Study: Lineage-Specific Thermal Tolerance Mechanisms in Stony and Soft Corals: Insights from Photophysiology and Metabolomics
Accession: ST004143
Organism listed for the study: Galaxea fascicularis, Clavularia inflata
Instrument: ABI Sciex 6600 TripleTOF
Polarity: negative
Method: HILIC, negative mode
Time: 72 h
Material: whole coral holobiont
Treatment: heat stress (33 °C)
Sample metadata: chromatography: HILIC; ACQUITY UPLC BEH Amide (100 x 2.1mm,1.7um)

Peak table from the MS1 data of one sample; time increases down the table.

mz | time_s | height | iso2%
508.178 | 25 | 1.7e4 | -
637.306 | 25 | 1.5e4 | -
262.107 | 25 | 1.3e4 | -
279.161 | 25 | 1.1e4 | -
707.506 | 25 | 1.1e4 | -
373.148 | 25 | 8.4e3 | -
164.083 | 25 | 6.7e3 | -
143.033 | 25 | 4.7e3 | -
605.419 | 26 | 3.3e4 | -
328.128 | 26 | 3.0e4 | -
465.300 | 26 | 2.8e4 | -
126.019 | 26 | 2.4e4 | -
209.056 | 26 | 2.3e4 | -
247.099 | 26 | 1.5e4 | -
477.301 | 26 | 1.5e4 | -
544.153 | 26 | 1.4e4 | -
456.139 | 26 | 1.2e4 | -
553.283 | 26 | 1.2e4 | -
723.503 | 26 | 1.2e4 | -
264.309 | 26 | 1.1e4 | -
251.130 | 26 | 9.3e3 | -
472.139 | 26 | 9.2e3 | -
627.401 | 26 | 8.5e3 | -
665.419 | 26 | 8.3e3 | -
276.138 | 26 | 8.1e3 | -
641.421 | 26 | 7.9e3 | -
381.230 | 26 | 7.7e3 | -
327.109 | 26 | 5.5e3 | -
899.427 | 26 | 4.8e3 | -
237.113 | 27 | 4.2e4 | -
551.372 | 27 | 3.7e4 | -
277.146 | 27 | 3.3e4 | -
365.159 | 27 | 3.1e4 | -
555.297 | 27 | 2.4e4 | -
577.393 | 27 | 2.1e4 | -
589.239 | 27 | 2.0e4 | -
459.310 | 27 | 1.6e4 | -
307.155 | 27 | 1.4e4 | -
695.474 | 27 | 1.2e4 | -
173.044 | 27 | 1.2e4 | -
375.116 | 27 | 1.0e4 | -
244.063 | 27 | 1.0e4 | -
306.059 | 27 | 9.6e3 | -
561.249 | 27 | 8.4e3 | -
330.107 | 27 | 7.9e3 | -
446.116 | 27 | 7.3e3 | -
348.895 | 27 | 7.0e3 | -
157.900 | 27 | 5.1e3 | -
403.123 | 27 | 4.2e3 | -
421.121 | 27 | 3.2e4 | -
423.011 | 27 | 2.3e4 | -
308.122 | 27 | 2.1e4 | -
371.100 | 27 | 1.3e4 | -
447.198 | 27 | 1.3e4 | -
533.168 | 27 | 1.0e4 | -
883.434 | 27 | 8.7e3 | -
178.879 | 27 | 8.2e3 | -
245.085 | 27 | 8.1e3 | -
203.081 | 28 | 3.7e4 | -
184.060 | 28 | 3.4e4 | -
370.102 | 28 | 3.2e4 | -
438.804 | 28 | 3.2e4 | -
560.871 | 28 | 2.2e4 | -
753.334 | 28 | 2.2e4 | -
600.254 | 28 | 1.7e4 | -
413.135 | 28 | 1.4e4 | -
440.801 | 28 | 1.4e4 | -
647.182 | 28 | 1.2e4 | -
195.068 | 28 | 1.0e4 | -
562.869 | 28 | 9.5e3 | -
415.121 | 28 | 6.9e3 | -
131.061 | 28 | 5.8e3 | -
557.419 | 28 | 3.5e4 | -
623.430 | 28 | 3.2e4 | -
397.223 | 28 | 3.1e4 | -
504.159 | 28 | 2.5e4 | -
416.179 | 28 | 2.2e4 | -
275.101 | 28 | 1.9e4 | -
248.073 | 28 | 1.7e4 | -
797.259 | 28 | 1.7e4 | -
162.055 | 28 | 1.5e4 | -
754.218 | 28 | 1.4e4 | -
139.039 | 28 | 1.3e4 | -
751.172 | 28 | 1.2e4 | -
485.633 | 28 | 8.5e3 | -
587.102 | 28 | 8.0e3 | -
515.128 | 28 | 6.9e3 | -
175.050 | 28 | 6.6e3 | -
553.371 | 28 | 6.0e3 | -
165.529 | 28 | 5.7e3 | -
302.072 | 28 | 5.7e3 | -
609.415 | 29 | 4.4e4 | -
529.389 | 29 | 3.8e4 | -
197.045 | 29 | 3.5e4 | -
595.403 | 29 | 3.3e4 | -
441.248 | 29 | 2.9e4 | -
317.942 | 29 | 2.8e4 | -
272.058 | 29 | 2.7e4 | -
319.940 | 29 | 2.7e4 | -
151.998 | 29 | 2.2e4 | -
443.175 | 29 | 1.8e4 | -
275.023 | 29 | 1.6e4 | -
397.107 | 29 | 1.4e4 | -
455.154 | 29 | 1.0e4 | -
263.095 | 29 | 1.0e4 | -
199.880 | 29 | 8.4e3 | -
323.157 | 30 | 3.5e4 | -
926.559 | 30 | 3.2e4 | -
217.097 | 30 | 2.4e4 | -
441.139 | 30 | 2.2e4 | -
626.127 | 30 | 2.0e4 | -
405.091 | 30 | 1.7e4 | -
150.019 | 30 | 1.4e4 | -
447.187 | 30 | 1.1e4 | -
98.024 | 30 | 7.0e3 | -
165.030 | 30 | 4.4e4 | -
268.107 | 30 | 3.3e4 | -
810.210 | 30 | 3.2e4 | -
129.055 | 30 | 3.1e4 | -
531.133 | 30 | 3.1e4 | -
326.113 | 30 | 2.6e4 | -
317.043 | 30 | 2.5e4 | -
493.007 | 30 | 2.4e4 | -
603.191 | 30 | 2.3e4 | -
138.019 | 30 | 2.1e4 | -
197.091 | 30 | 1.5e4 | -
273.086 | 30 | 1.3e4 | -
674.229 | 30 | 1.2e4 | -
108.008 | 30 | 1.1e4 | -
809.293 | 30 | 9.9e3 | -
268.072 | 31 | 4.6e4 | -
453.107 | 31 | 4.3e4 | -
342.072 | 31 | 4.2e4 | -
688.242 | 31 | 4.1e4 | -
266.066 | 31 | 3.9e4 | -
259.067 | 31 | 3.6e4 | -
643.222 | 31 | 3.6e4 | -
774.277 | 31 | 3.5e4 | -
241.060 | 31 | 3.5e4 | -
517.154 | 31 | 3.3e4 | -
299.096 | 31 | 3.0e4 | -
246.076 | 31 | 2.9e4 | -
260.091 | 31 | 2.5e4 | -
317.112 | 31 | 2.5e4 | -
698.167 | 31 | 2.5e4 | -
236.080 | 31 | 2.4e4 | -
219.065 | 31 | 2.4e4 | -
437.107 | 31 | 2.1e4 | -
301.080 | 31 | 1.3e4 | -
116.928 | 31 | 1.3e4 | -
164.035 | 31 | 1.2e4 | -
558.100 | 32 | 4.5e4 | -
692.490 | 32 | 4.5e4 | -
243.073 | 32 | 4.5e4 | -
647.244 | 32 | 4.4e4 | -
159.970 | 32 | 4.3e4 | -
329.124 | 32 | 4.0e4 | -
210.076 | 32 | 3.7e4 | -
159.056 | 32 | 3.5e4 | -
274.071 | 32 | 3.0e4 | -
292.082 | 32 | 2.9e4 | -
231.075 | 32 | 2.6e4 | -
280.071 | 32 | 2.6e4 | -
302.139 | 32 | 2.4e4 | -
202.050 | 32 | 1.8e4 | -
229.060 | 32 | 1.6e4 | -
203.045 | 32 | 1.4e4 | -
545.136 | 32 | 4.2e4 | -
756.241 | 32 | 4.1e4 | -
109.942 | 32 | 4.0e4 | -
191.996 | 32 | 2.6e4 | -
186.055 | 32 | 2.4e4 | -
190.068 | 32 | 1.5e4 | -
505.190 | 33 | 4.5e4 | -
262.071 | 33 | 3.4e4 | -
164.950 | 33 | 3.3e4 | -
462.148 | 34 | 4.3e4 | -
494.172 | 34 | 3.9e4 | -
205.061 | 34 | 3.7e4 | -
124.003 | 34 | 2.8e4 | -
775.285 | 34 | 2.6e4 | -
463.144 | 34 | 3.8e4 | -
355.156 | 34 | 3.6e4 | -
478.144 | 34 | 3.3e4 | -
291.061 | 34 | 3.2e4 | -
619.216 | 34 | 2.2e4 | -
671.222 | 35 | 4.4e4 | -
816.293 | 35 | 3.4e4 | -
265.082 | 36 | 4.0e4 | -
645.462 | 36 | 3.6e4 | -
471.119 | 36 | 3.2e4 | -
646.465 | 36 | 2.9e4 | -
110.975 | 36 | 1.9e4 | -
192.029 | 36 | 3.8e4 | -
215.049 | 36 | 3.6e4 | -
261.052 | 36 | 3.0e4 | -
727.255 | 36 | 2.5e4 | -
289.046 | 36 | 2.5e4 | -
426.127 | 36 | 2.4e4 | -
278.075 | 37 | 4.3e4 | -
474.212 | 37 | 3.9e4 | -
270.062 | 37 | 3.9e4 | -
188.034 | 37 | 3.8e4 | -
602.203 | 37 | 3.5e4 | -
210.040 | 38 | 3.0e4 | -
445.184 | 39 | 4.5e4 | -
322.107 | 39 | 4.5e4 | -
208.060 | 39 | 3.7e4 | -
347.221 | 39 | 3.6e4 | -
194.045 | 39 | 2.3e4 | -
736.528 | 39 | 2.8e4 | -
551.338 | 40 | 3.8e4 | -
746.504 | 40 | 2.4e4 | -
223.038 | 40 | 1.8e4 | -
671.509 | 41 | 3.6e4 | -
181.033 | 41 | 2.4e4 | -
253.092 | 41 | 2.2e4 | -
597.325 | 41 | 1.8e4 | -
438.148 | 41 | 1.1e4 | -
485.272 | 41 | 8.8e3 | -
115.039 | 41 | 6.8e3 | -
842.586 | 41 | 4.3e4 | -
868.600 | 41 | 3.2e4 | -
866.580 | 41 | 2.8e4 | -
280.263 | 41 | 2.2e4 | -
579.228 | 41 | 2.1e4 | -
955.538 | 41 | 2.0e4 | -
870.614 | 41 | 1.7e4 | -
838.566 | 41 | 1.6e4 | -
913.580 | 41 | 1.4e4 | -
97.029 | 41 | 1.4e4 | -
389.289 | 41 | 1.3e4 | -
929.522 | 41 | 1.2e4 | -
896.631 | 41 | 1.2e4 | -
417.320 | 41 | 1.1e4 | -
565.211 | 42 | 4.5e4 | -
840.577 | 42 | 3.5e4 | -
798.558 | 42 | 2.7e4 | -
909.554 | 42 | 2.0e4 | -
879.617 | 42 | 1.7e4 | -
880.623 | 42 | 1.5e4 | -
793.578 | 42 | 1.3e4 | -
774.524 | 42 | 1.3e4 | -
1020.555 | 42 | 8.3e3 | -
789.538 | 42 | 8.1e3 | -
424.133 | 42 | 5.8e3 | -
777.553 | 42 | 5.0e3 | -
802.553 | 43 | 4.3e4 | 56
857.606 | 43 | 3.4e4 | -
491.319 | 43 | 3.2e4 | -
800.562 | 43 | 3.1e4 | -
782.610 | 43 | 2.4e4 | -
810.638 | 43 | 2.2e4 | -
165.066 | 43 | 2.2e4 | -
766.563 | 43 | 2.2e4 | -
574.283 | 43 | 2.1e4 | -
794.591 | 43 | 2.0e4 | -
780.583 | 43 | 1.9e4 | -
910.611 | 43 | 1.8e4 | -
754.569 | 43 | 1.8e4 | -
487.179 | 43 | 1.8e4 | -
681.483 | 43 | 1.8e4 | -
744.479 | 43 | 1.7e4 | -
818.576 | 43 | 1.7e4 | -
545.249 | 43 | 1.5e4 | -
796.623 | 43 | 1.5e4 | -
810.568 | 43 | 1.4e4 | -
398.119 | 43 | 1.4e4 | -
861.593 | 43 | 1.4e4 | -
808.622 | 43 | 1.4e4 | -
707.498 | 43 | 1.3e4 | -
846.598 | 43 | 1.3e4 | -
740.503 | 43 | 1.0e4 | -
464.761 | 43 | 9.7e3 | -
951.546 | 43 | 9.6e3 | -
809.580 | 43 | 9.4e3 | -
238.046 | 43 | 7.3e3 | -
71.014 | 43 | 6.4e3 | -
197.062 | 43 | 5.1e3 | -
679.468 | 43 | 4.7e3 | -
726.545 | 43 | 3.2e4 | -
228.033 | 43 | 2.9e4 | -
630.437 | 43 | 1.8e4 | -
363.136 | 43 | 1.7e4 | -
171.011 | 43 | 1.3e4 | -
712.532 | 43 | 1.3e4 | -
76.970 | 43 | 1.3e4 | -
551.196 | 43 | 1.0e4 | -
523.252 | 43 | 8.0e3 | -
157.040 | 43 | 7.8e3 | -
75.009 | 43 | 7.8e3 | -
504.158 | 43 | 7.4e3 | -
293.108 | 43 | 6.3e3 | -
463.291 | 43 | 5.2e3 | -
439.134 | 44 | 3.6e4 | -
297.136 | 44 | 3.6e4 | -
217.061 | 44 | 3.4e4 | -
822.526 | 44 | 3.2e4 | -
547.261 | 44 | 3.1e4 | 33
135.944 | 44 | 2.4e4 | -
114.019 | 44 | 2.2e4 | -
248.018 | 44 | 1.7e4 | -
169.013 | 44 | 1.5e4 | -
460.280 | 44 | 1.4e4 | -
467.387 | 44 | 1.2e4 | -
280.055 | 44 | 1.2e4 | -
572.267 | 44 | 9.0e3 | -
425.119 | 44 | 7.4e3 | -
540.181 | 44 | 7.3e3 | -
463.354 | 44 | 6.7e3 | -
290.137 | 44 | 6.3e3 | -
281.076 | 44 | 5.3e3 | -
233.153 | 44 | 5.2e3 | -
204.066 | 44 | 4.6e3 | -
994.532 | 44 | 4.6e3 | -
406.123 | 45 | 4.5e4 | -
87.008 | 45 | 2.8e4 | -
142.026 | 45 | 1.9e4 | -
139.040 | 45 | 1.7e4 | -
836.541 | 45 | 1.5e4 | -
433.170 | 45 | 1.5e4 | -
141.018 | 45 | 1.4e4 | -
196.025 | 45 | 1.1e4 | -
168.029 | 45 | 8.5e3 | -
439.355 | 45 | 8.1e3 | -
624.202 | 45 | 7.9e3 | -
270.060 | 45 | 7.5e3 | -
109.941 | 45 | 7.3e3 | -
413.116 | 45 | 5.8e3 | -
140.035 | 45 | 5.2e3 | -
313.145 | 45 | 5.0e3 | -
155.035 | 45 | 4.2e3 | -
644.453 | 45 | 3.1e4 | -
488.149 | 45 | 3.0e4 | -
234.123 | 45 | 2.7e4 | -
808.509 | 45 | 2.6e4 | -
450.286 | 45 | 2.5e4 | -
236.022 | 45 | 2.1e4 | -
206.015 | 45 | 2.0e4 | -
185.045 | 45 | 1.8e4 | -
177.066 | 45 | 1.7e4 | -
150.055 | 45 | 1.7e4 | -
524.273 | 45 | 1.6e4 | -
432.249 | 45 | 1.6e4 | -
267.093 | 45 | 1.6e4 | -
295.042 | 45 | 1.5e4 | -
314.044 | 45 | 1.4e4 | -
461.129 | 45 | 1.3e4 | -
188.081 | 45 | 1.2e4 | -
149.035 | 45 | 1.2e4 | -
277.083 | 45 | 1.1e4 | -
207.113 | 45 | 1.1e4 | -
151.050 | 45 | 8.5e3 | -
95.952 | 45 | 8.3e3 | -
175.023 | 45 | 7.8e3 | -
99.925 | 45 | 7.0e3 | -
383.292 | 45 | 6.7e3 | -
458.138 | 45 | 6.6e3 | -
383.108 | 45 | 5.4e3 | -
392.109 | 45 | 5.2e3 | -
463.125 | 45 | 4.8e3 | -
121.029 | 45 | 4.6e3 | -
111.008 | 45 | 4.0e3 | -
241.082 | 46 | 3.5e4 | -
524.185 | 46 | 3.0e4 | -
407.292 | 46 | 2.6e4 | -
279.101 | 46 | 2.5e4 | -
215.049 | 46 | 2.5e4 | -
286.989 | 46 | 2.2e4 | -
193.097 | 46 | 1.9e4 | -
141.045 | 46 | 1.7e4 | -
191.033 | 46 | 1.6e4 | -
206.044 | 46 | 1.5e4 | -
144.043 | 46 | 1.4e4 | -
125.024 | 46 | 1.2e4 | -
114.935 | 46 | 1.0e4 | -
148.039 | 46 | 8.2e3 | -
345.242 | 46 | 6.8e3 | -
136.040 | 46 | 6.4e3 | -
147.045 | 46 | 5.9e3 | -
192.066 | 46 | 5.8e3 | -
200.034 | 46 | 4.2e3 | -
257.083 | 46 | 4.2e3 | -
189.066 | 47 | 4.3e4 | -
343.156 | 47 | 4.1e4 | -
422.254 | 47 | 3.1e4 | -
285.072 | 47 | 2.5e4 | -
161.044 | 47 | 2.4e4 | -
162.055 | 47 | 2.4e4 | -
444.123 | 47 | 2.2e4 | -
184.060 | 47 | 2.1e4 | -
113.024 | 47 | 1.8e4 | -
520.324 | 47 | 1.7e4 | -
417.106 | 47 | 1.6e4 | -
188.034 | 47 | 1.6e4 | -
215.080 | 47 | 1.6e4 | -
233.057 | 47 | 1.4e4 | -
291.160 | 47 | 1.4e4 | -
388.111 | 47 | 1.3e4 | -
502.313 | 47 | 1.3e4 | -
